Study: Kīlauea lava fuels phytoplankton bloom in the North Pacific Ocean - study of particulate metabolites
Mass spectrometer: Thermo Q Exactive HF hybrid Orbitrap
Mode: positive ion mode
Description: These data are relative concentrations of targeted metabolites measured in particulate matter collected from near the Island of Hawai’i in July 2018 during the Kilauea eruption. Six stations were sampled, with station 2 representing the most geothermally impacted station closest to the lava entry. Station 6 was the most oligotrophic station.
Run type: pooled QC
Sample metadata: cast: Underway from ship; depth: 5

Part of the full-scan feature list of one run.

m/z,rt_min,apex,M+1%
123.0406,0.52,6.0e6,-
94.0457,0.52,1.2e6,-
148.9771,0.53,1.8e6,-
172.9564,0.53,1.7e6,-
200.9723,0.53,1.1e6,-
176.9719,0.53,1.3e6,3
169.9773,0.53,1.1e6,-
194.1177,0.53,1.1e6,-
118.0865,0.54,2.6e6,5
118.0654,0.54,2.3e6,-
110.0204,0.55,3.8e6,-
154.9902,0.56,4.0e6,4
131.9744,0.56,1.3e6,-
95.0496,0.56,1.7e6,-
93.0219,0.56,1.2e6,-
129.0912,0.56,1.1e6,-
143.0396,0.57,3.7e6,-
120.0238,0.57,3.0e6,-
182.9852,0.57,1.7e6,5
212.0741,0.57,1.7e6,10
100.0761,0.57,1.4e6,4
102.0918,0.57,1.2e6,-
148.0185,0.57,1.1e6,-
158.0029,0.58,3.6e6,-
130.0081,0.58,2.1e6,-
144.9822,0.58,2.1e6,-
182.0330,0.58,2.2e6,-
159.0171,0.58,1.9e6,-
143.0038,0.58,1.1e6,-
141.0065,0.59,3.6e6,-
200.0769,0.59,1.2e6,-
323.0913,0.59,9.5e5,-
128.0194,0.59,1.2e8,2
125.9864,0.59,3.8e7,2
265.0158,0.59,3.0e7,21
241.9997,0.59,2.4e7,20
129.0202,0.59,1.5e7,6
143.9969,0.59,1.2e7,-
211.0037,0.59,1.1e7,33
169.0459,0.59,7.7e6,13
199.4958,0.59,7.5e6,28
111.0099,0.59,6.4e6,-
146.0299,0.59,6.0e6,11
212.0024,0.59,4.2e6,24
223.9891,0.59,3.6e6,-
198.4792,0.59,2.8e6,-
190.4904,0.59,2.5e6,38
200.4945,0.59,2.4e6,-
207.4845,0.59,2.3e6,36
109.5609,0.59,2.3e6,-
239.9667,0.59,2.3e6,-
218.9838,0.59,1.9e6,-
165.0510,0.59,1.7e6,-
187.9877,0.59,1.7e6,-
102.9707,0.59,1.7e6,-
280.9933,0.59,1.6e6,-
327.9623,0.59,1.3e6,-
273.4615,0.59,1.3e6,50
219.9911,0.59,1.2e6,-
105.0037,0.59,1.2e6,-
208.0395,0.59,1.0e6,-
191.4892,0.59,9.7e5,-
159.0503,0.59,9.5e5,-
151.0353,0.60,3.4e8,5
110.0091,0.60,5.8e7,3
152.0361,0.60,4.3e7,8
167.0129,0.60,3.7e7,5
192.0619,0.60,1.1e7,13
101.0256,0.60,6.7e6,-
270.9722,0.60,5.9e6,-
259.4642,0.60,5.7e6,49
218.9925,0.60,4.3e6,20
260.4627,0.60,3.6e6,34
262.0497,0.60,2.9e6,-
168.5650,0.60,2.9e6,-
267.4529,0.60,2.7e6,42
91.5429,0.60,2.4e6,-
352.4524,0.60,1.9e6,39
278.9609,0.60,1.9e6,-
351.4541,0.60,1.6e6,-
316.9431,0.60,1.5e6,-
268.4514,0.60,1.4e6,-
91.0281,0.60,1.3e6,-
351.9545,0.60,1.3e6,-
279.9775,0.60,1.3e6,-
156.0141,0.60,1.3e6,-
311.6170,0.60,1.3e6,-
131.4980,0.60,1.2e6,-
359.4428,0.60,1.2e6,61
195.9766,0.60,1.2e6,-
281.4505,0.60,1.2e6,-
299.4743,0.60,1.1e6,-
339.9279,0.60,1.1e6,-
316.2770,0.60,1.1e6,-
186.9711,0.60,1.0e6,-
104.9082,0.60,1.0e6,-
100.0248,0.60,5.0e7,2
118.0352,0.60,7.7e6,16
180.0730,0.60,7.4e6,13
165.0678,0.60,7.3e6,-
